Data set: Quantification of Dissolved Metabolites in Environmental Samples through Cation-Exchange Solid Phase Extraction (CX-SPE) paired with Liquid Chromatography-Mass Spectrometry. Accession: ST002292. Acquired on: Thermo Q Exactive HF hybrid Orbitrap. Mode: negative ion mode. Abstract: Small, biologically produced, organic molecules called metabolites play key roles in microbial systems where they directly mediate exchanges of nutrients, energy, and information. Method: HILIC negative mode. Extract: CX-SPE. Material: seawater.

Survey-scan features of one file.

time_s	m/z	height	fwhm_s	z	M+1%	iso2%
433	419.187	3.8e4	56	-	-	-
434	167.053	1.4e5	17	-	-	-
435	146.045	4.9e4	24	-	-	-
435	139.975	4.0e4	144	-	-	-
435	127.076	3.8e4	36	-	-	-
436	84.019	6.7e4	8	-	-	-
436	124.991	6.5e4	11	-	-	-
436	109.051	5.9e4	20	-	-	-
436	200.058	4.3e4	15	-	-	-
437	163.062	3.1e5	19	-	-	-
437	114.935	2.5e5	23	-	-	-
437	103.039	1.9e5	23	-	-	-
437	66.009	1.8e5	7	-	-	-
437	108.019	1.3e5	5	-	-	-
437	174.067	6.4e4	5	-	-	-
437	142.040	6.1e4	27	-	-	-
437	107.037	4.5e4	14	-	-	-
437	187.073	4.4e4	6	-	-	-
437	193.073	4.4e4	17	-	-	-
437	149.083	4.2e4	10	-	-	-
437	176.057	4.0e4	22	-	-	-
438	144.066	8.1e4	22	-	-	-
438	212.018	6.3e4	52	-	-	-
438	61.027	6.0e4	16	-	-	-
439	61.036	6.8e4	36	-	-	-
440	124.051	2.0e5	33	-	-	-
440	122.035	2.0e5	6	-	-	-
440	162.042	6.3e4	13	-	-	-
440	84.027	5.8e4	23	-	-	-
440	110.939	4.0e4	42	-	-	-
440	158.126	3.9e4	42	-	-	-
440	199.062	3.9e4	25	-	-	-
440	337.332	3.8e4	63	-	-	-
441	131.084	1.8e5	14	-	-	-
441	126.904	3.9e4	46	-	-	-
442	193.050	9.3e4	16	-	-	-
442	145.983	3.9e4	86	-	-	-
443	115.033	5.3e4	11	-	-	-
443	149.060	4.7e4	21	-	-	-
444	227.314	4.4e4	25	-	-	-
445	116.928	1.4e5	75	-	-	-
445	162.078	8.5e4	9	-	-	-
445	61.017	5.4e4	6	-	-	-
445	165.030	5.4e4	29	-	-	-
446	61.002	2.1e5	8	-	-	-
446	122.035	1.5e5	7	-	-	-
446	152.002	9.8e4	5	-	-	-
446	204.089	6.2e4	8	-	-	-
446	144.030	4.5e4	17	-	-	-
446	211.074	4.2e4	26	-	-	-
446	230.105	4.0e4	34	-	-	-
447	114.935	2.5e5	34	-	-	-
447	193.073	4.1e4	12	-	-	-
450	61.017	1.3e5	8	-	-	-
450	112.040	4.5e4	24	-	-	-
450	471.944	4.1e4	34	-	-	-
451	115.076	1.4e5	45	-	-	-
451	94.997	5.2e4	51	-	-	-
451	122.024	3.9e4	15	-	-	-
452	152.986	3.2e5	10	-	-	-
452	95.975	2.0e5	22	-	-	-
452	94.029	1.2e5	25	-	-	-
452	95.984	3.8e4	17	-	-	-
453	167.053	1.5e5	11	-	-	-
453	119.034	1.2e5	24	-	-	-
453	125.035	1.1e5	24	-	-	-
453	141.001	9.8e4	64	-	-	-
453	227.323	4.6e4	7	-	-	-
454	143.107	1.3e5	289	-	-	-
454	137.024	6.9e4	12	-	-	-
454	237.090	5.4e4	41	-	-	-
454	395.091	4.5e4	9	-	-	-
454	228.932	4.4e4	41	-	-	-
454	176.083	4.2e4	12	-	-	-
455	92.050	1.2e5	225	-	-	-
455	93.972	7.2e4	14	-	-	-
455	184.002	5.7e4	13	-	-	-
456	61.027	5.3e4	21	-	-	-
456	130.050	4.0e4	27	-	-	-
456	326.189	3.8e4	29	-	-	-
457	194.973	4.2e4	11	-	-	-
457	137.046	3.7e4	20	-	-	-
458	178.997	5.2e4	18	-	-	-
459	167.053	1.1e5	7	-	-	-
461	194.013	4.6e4	13	-	-	-
461	203.489	4.1e4	24	-	-	-
462	132.030	5.6e4	19	-	-	-
463	227.320	4.2e4	10	-	-	-
464	228.034	3.1e5	14	1	9	-
464	79.956	2.4e5	74	-	-	-
465	184.984	6.4e4	19	-	-	-
465	69.008	4.0e4	4	-	-	-
466	167.053	1.2e5	13	-	-	-
466	258.922	4.9e4	66	-	-	-
466	117.091	4.1e4	89	-	-	-
468	61.998	7.3e4	55	-	-	-
468	125.899	5.9e4	24	-	-	-
468	94.963	5.4e4	12	-	-	-
468	119.975	3.8e4	15	-	-	-
469	145.983	4.2e4	12	-	-	-
